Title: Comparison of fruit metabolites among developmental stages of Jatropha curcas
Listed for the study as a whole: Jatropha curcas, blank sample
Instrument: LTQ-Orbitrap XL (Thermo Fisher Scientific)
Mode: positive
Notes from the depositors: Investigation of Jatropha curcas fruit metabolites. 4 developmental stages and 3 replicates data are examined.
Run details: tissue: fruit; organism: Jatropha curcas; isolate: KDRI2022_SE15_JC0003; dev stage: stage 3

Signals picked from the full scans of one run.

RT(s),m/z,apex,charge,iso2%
861,375.050,8.2e4,-,-
861,254.024,7.0e4,-,-
861,155.023,5.2e4,-,-
861,421.056,5.0e4,-,-
861,469.134,4.7e4,-,-
861,504.171,4.6e4,-,-
861,159.537,4.0e4,-,-
861,305.993,3.9e4,-,-
861,487.144,3.7e4,-,-
863,605.272,1.1e5,3,-
863,219.134,4.7e4,-,-
863,454.206,4.0e4,-,-
865,607.018,1.6e5,1,-
865,483.113,5.4e4,-,-
867,465.103,1.2e5,1,-
867,350.108,1.0e5,-,-
867,450.994,6.0e4,-,-
867,235.175,5.5e4,-,-
867,362.192,4.4e4,-,-
867,159.065,4.2e4,-,-
869,842.096,3.5e5,1,-
869,333.082,2.5e5,1,-
869,483.002,2.0e5,-,-
869,478.023,2.0e5,-,-
869,1016.431,1.4e5,2,-
869,180.087,1.2e5,-,-
869,497.054,1.2e5,-,-
869,492.012,1.2e5,-,-
869,507.984,9.7e4,-,-
869,260.043,8.3e4,-,-
869,435.020,7.8e4,-,-
869,215.103,7.1e4,-,-
869,339.107,6.5e4,-,-
869,473.096,6.3e4,-,-
869,617.060,6.1e4,-,-
869,825.070,5.2e4,-,-
869,202.107,4.8e4,-,-
869,476.034,4.3e4,-,-
869,1021.313,4.3e4,-,-
871,188.055,3.9e4,-,-
873,147.044,3.9e4,-,-
875,120.081,3.3e5,1,-
875,199.060,1.4e5,-,-
875,757.198,1.1e5,1,-
875,181.050,1.0e5,-,-
875,415.219,7.0e4,-,-
877,319.102,2.9e5,-,-
877,166.089,2.5e5,-,-
877,489.124,1.1e5,-,-
877,301.092,6.9e4,-,-
877,332.182,3.8e4,-,-
879,654.203,1.7e5,-,-
879,149.060,4.2e4,-,-
879,318.166,3.9e4,-,-
881,192.581,1.9e5,-,-
881,382.171,7.2e4,-,-
881,184.068,6.9e4,-,-
881,211.060,6.2e4,-,-
882,674.076,2.0e5,-,-
882,563.933,8.1e4,-,-
882,189.076,8.0e4,-,-
882,223.058,6.1e4,-,-
882,229.071,4.9e4,-,-
882,501.160,4.3e4,-,-
882,290.171,4.1e4,-,-
882,266.123,3.8e4,-,-
884,818.412,2.6e5,-,-
884,673.825,1.2e5,2,-
884,674.577,7.3e4,-,-
886,130.008,2.6e5,-,-
886,176.032,1.0e5,-,-
886,113.060,9.9e4,-,-
886,131.070,7.7e4,-,-
886,368.145,6.0e4,-,-
886,203.139,4.8e4,-,-
886,159.065,4.6e4,-,-
888,310.150,2.0e5,-,-
888,212.149,9.9e4,-,-
888,295.129,5.1e4,-,-
888,421.134,5.0e4,-,-
888,226.165,4.9e4,-,-
888,363.087,4.1e4,-,-
890,217.105,1.1e5,-,-
890,1159.329,8.1e4,1,-
890,233.024,5.8e4,-,-
892,243.170,8.5e4,-,-
892,237.091,6.0e4,-,-
894,475.240,5.1e4,-,-
894,316.187,4.0e4,-,-
894,563.832,3.8e4,-,-
896,1146.754,7.1e4,1,-
896,274.176,4.2e4,-,-
896,812.919,3.9e4,-,-
897,219.134,4.4e5,1,-
897,334.845,2.6e5,3,-
897,819.415,9.6e4,-,-
897,138.055,8.5e4,-,-
897,501.764,7.4e4,-,-
897,384.115,6.2e4,-,-
897,167.013,5.7e4,-,-
897,461.260,5.7e4,-,-
897,720.180,4.3e4,-,-
899,411.700,1.1e5,2,-
901,188.038,1.0e5,-,-
901,235.175,5.7e4,-,-
901,815.094,5.4e4,1,-
901,843.125,5.0e4,1,-
901,194.139,4.6e4,-,-
903,850.131,2.3e5,1,12
903,758.207,6.5e4,-,-
905,290.081,2.0e5,-,-
905,242.100,1.5e5,-,-
905,246.145,9.9e4,-,-
905,150.049,9.7e4,-,-
905,227.103,5.5e4,-,-
905,258.074,4.5e4,-,-
905,424.139,4.0e4,-,-
907,368.097,1.0e5,-,-
907,265.176,9.9e4,-,-
907,145.086,7.9e4,-,-
907,220.122,7.8e4,-,-
907,220.113,5.8e4,-,-
907,158.036,5.2e4,-,-
907,657.806,4.8e4,-,-
907,163.096,4.8e4,-,-
907,102.090,4.4e4,-,-
910,279.134,5.4e4,-,-
910,332.218,5.2e4,-,-
910,247.129,4.7e4,-,-
912,260.160,1.3e5,-,-
912,102.013,7.3e4,-,-
912,306.166,5.2e4,-,-
912,504.230,4.4e4,-,-
912,237.123,4.2e4,-,-
914,398.066,1.1e5,-,-
914,223.108,6.5e4,-,-
914,463.103,4.1e4,-,-
916,333.082,3.4e5,1,-
916,206.531,2.1e5,-,-
916,357.040,1.4e5,-,-
916,171.029,1.2e5,-,-
916,444.071,1.1e5,-,-
916,344.182,9.3e4,-,-
916,417.097,8.1e4,-,-
916,242.084,7.9e4,-,-
916,403.045,7.0e4,-,-
916,537.103,5.9e4,-,-
916,350.108,4.7e4,-,-
916,976.452,4.2e4,2,-
918,485.092,3.0e5,1,-
918,637.140,1.8e5,1,-
918,816.219,1.4e5,1,-
918,799.193,1.2e5,1,-
918,467.082,1.2e5,1,-
920,281.149,7.6e4,-,-
920,207.985,5.8e4,-,-
922,812.420,1.0e5,-,-
922,297.040,7.2e4,-,-
922,746.235,3.7e4,-,-
924,834.909,6.4e4,-,-
924,564.268,5.7e4,-,-
924,508.202,5.2e4,-,-
926,836.115,2.2e5,-,-
926,233.150,1.9e5,-,-
926,218.060,1.9e5,-,-
926,449.535,4.2e4,2,-
927,203.139,3.3e5,1,5
927,189.123,1.7e5,-,-
927,350.144,1.3e5,-,-
927,171.065,1.1e5,-,-
929,778.240,1.3e5,1,-
929,743.203,1.3e5,1,-
929,235.176,5.9e4,-,-
929,417.234,4.6e4,-,-
929,785.171,4.1e4,-,-
929,1125.685,3.7e4,-,-
931,244.039,1.2e5,-,-
931,263.070,6.5e4,-,-
931,115.039,4.5e4,-,-
931,262.050,4.4e4,-,-
933,551.853,1.0e5,2,-
933,943.214,5.8e4,1,-
933,347.192,4.6e4,-,-
933,221.024,4.2e4,-,-
937,850.131,2.9e5,1,13
937,541.615,8.4e4,-,-
937,235.175,7.3e4,-,-
937,563.330,4.5e4,-,-
939,801.078,3.4e5,1,11
939,134.987,2.1e5,-,-
939,783.067,1.9e5,1,11
939,499.071,1.1e5,-,-
939,481.061,6.8e4,1,-
939,324.534,5.4e4,3,-
939,333.177,5.0e4,-,-
939,481.203,4.9e4,-,-
939,180.087,3.8e4,-,-
941,106.992,4.7e4,-,-
942,315.071,3.1e5,1,-
942,179.013,1.0e5,-,-
